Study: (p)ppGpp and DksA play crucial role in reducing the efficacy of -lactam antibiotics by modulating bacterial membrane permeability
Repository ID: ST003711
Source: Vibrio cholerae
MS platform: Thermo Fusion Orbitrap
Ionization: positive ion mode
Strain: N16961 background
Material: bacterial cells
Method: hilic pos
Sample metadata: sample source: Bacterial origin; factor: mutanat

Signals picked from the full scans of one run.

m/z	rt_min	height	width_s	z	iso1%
424.6969	20.18	6.6e3	85	-	-
476.6005	20.18	5.9e3	25	-	-
246.7896	20.18	5.5e3	103	-	-
221.1107	20.21	2.2e4	12	-	-
536.6037	20.21	6.5e3	32	-	-
160.9014	20.24	4.6e4	202	-	-
758.2219	20.24	2.6e4	41	-	-
244.7919	20.24	1.5e4	108	-	-
686.2003	20.24	1.2e4	32	-	-
628.5513	20.24	1.0e4	32	-	-
474.6032	20.24	6.2e3	64	-	-
388.7202	20.24	6.0e3	66	-	-
352.7619	20.24	5.1e3	60	-	-
698.2552	20.24	4.7e3	28	-	-
304.2999	20.27	1.4e4	16	-	-
250.8079	20.27	1.4e4	128	-	-
382.6990	20.27	9.1e3	99	-	-
172.1445	20.27	8.6e3	73	-	-
448.2542	20.27	5.1e3	18	-	-
366.7250	20.27	5.1e3	35	-	-
384.6963	20.30	1.3e4	73	-	-
656.5827	20.30	1.1e4	34	-	-
228.8180	20.30	9.0e3	119	-	-
450.6162	20.30	6.9e3	69	-	-
759.2223	20.33	1.9e4	41	-	-
546.6534	20.33	5.8e3	53	-	-
382.2216	20.36	1.8e4	92	-	-
326.7379	20.36	1.3e4	85	-	-
144.1384	20.36	1.2e4	43	-	-
244.2636	20.36	7.7e3	14	-	-
364.7331	20.36	7.7e3	78	-	-
402.6680	20.36	7.6e3	87	-	-
410.7204	20.36	5.9e3	50	-	-
199.1917	20.36	5.2e3	101	-	-
242.7948	20.38	2.1e4	106	-	-
258.2792	20.38	2.1e4	14	-	-
832.2408	20.38	1.1e4	43	1	75
398.6732	20.38	8.8e3	89	-	-
374.6860	20.38	7.7e3	119	-	-
558.5854	20.38	5.8e3	76	-	-
677.5119	20.38	5.7e3	39	-	-
284.7794	20.38	5.6e3	74	-	-
400.6705	20.41	1.3e4	87	-	-
376.6837	20.41	1.2e4	83	-	-
458.6290	20.41	8.2e3	76	-	-
203.0811	20.41	7.0e3	57	-	-
378.6810	20.41	6.9e3	110	-	-
360.7093	20.41	5.8e3	73	-	-
334.7903	20.41	5.0e3	44	-	-
657.5863	20.44	5.0e3	37	-	-
512.5773	20.44	4.6e3	37	-	-
300.7534	20.47	1.2e4	103	-	-
263.2492	20.47	5.7e3	133	-	-
286.7766	20.47	5.4e3	78	-	-
249.1962	20.50	7.9e3	16	-	-
772.2739	20.50	5.2e3	16	-	-
481.6241	20.50	4.9e3	14	-	-
302.7507	20.53	1.3e4	119	-	-
268.2383	20.53	1.3e4	14	-	-
476.6004	20.53	5.6e3	11	-	-
227.2118	20.56	6.3e3	11	-	-
500.6270	20.56	5.1e3	18	-	-
534.5591	20.56	5.1e3	48	-	-
276.2534	20.56	5.0e3	14	-	-
548.5356	20.56	4.6e3	23	-	-
334.1122	20.59	1.8e4	11	-	-
392.6578	20.59	7.6e3	80	-	-
247.1805	20.62	1.4e4	18	-	-
532.5617	20.62	6.7e3	48	-	-
330.9488	20.62	5.1e3	25	-	-
343.7464	20.62	4.8e3	23	-	-
690.3801	20.62	4.7e3	16	-	-
254.2227	20.65	3.0e4	16	1	12
316.7274	20.65	1.3e4	112	-	-
96.9278	20.65	7.5e3	128	-	-
684.6139	20.65	6.7e3	51	-	-
215.2230	20.65	6.3e3	126	-	-
327.7724	20.65	4.7e3	18	-	-
168.8622	20.68	1.0e4	101	-	-
906.2597	20.68	4.7e3	35	-	-
240.2070	20.71	2.1e4	21	-	-
213.1962	20.71	1.2e4	18	-	-
136.9402	20.77	4.8e4	67	-	-
226.8208	20.77	1.5e4	96	-	-
195.1228	20.77	7.3e3	39	-	-
209.2012	20.77	6.1e3	21	-	-
347.3157	20.77	5.5e3	37	-	-
157.1700	20.80	5.0e3	16	-	-
794.7233	20.80	4.6e3	51	-	-
130.1591	20.83	5.9e4	34	-	-
304.7480	20.83	6.0e3	99	-	-
134.0635	20.83	6.0e3	82	-	-
226.1914	20.86	4.3e4	25	1	13
390.6600	20.86	6.4e3	129	-	-
896.7706	20.89	5.8e3	19	-	-
723.3909	20.89	4.6e3	39	-	-
203.0855	20.92	8.2e3	11	-	-
212.1183	20.92	6.7e3	21	-	-
131.1624	20.92	5.2e3	30	-	-
217.1071	20.95	4.6e3	14	-	-
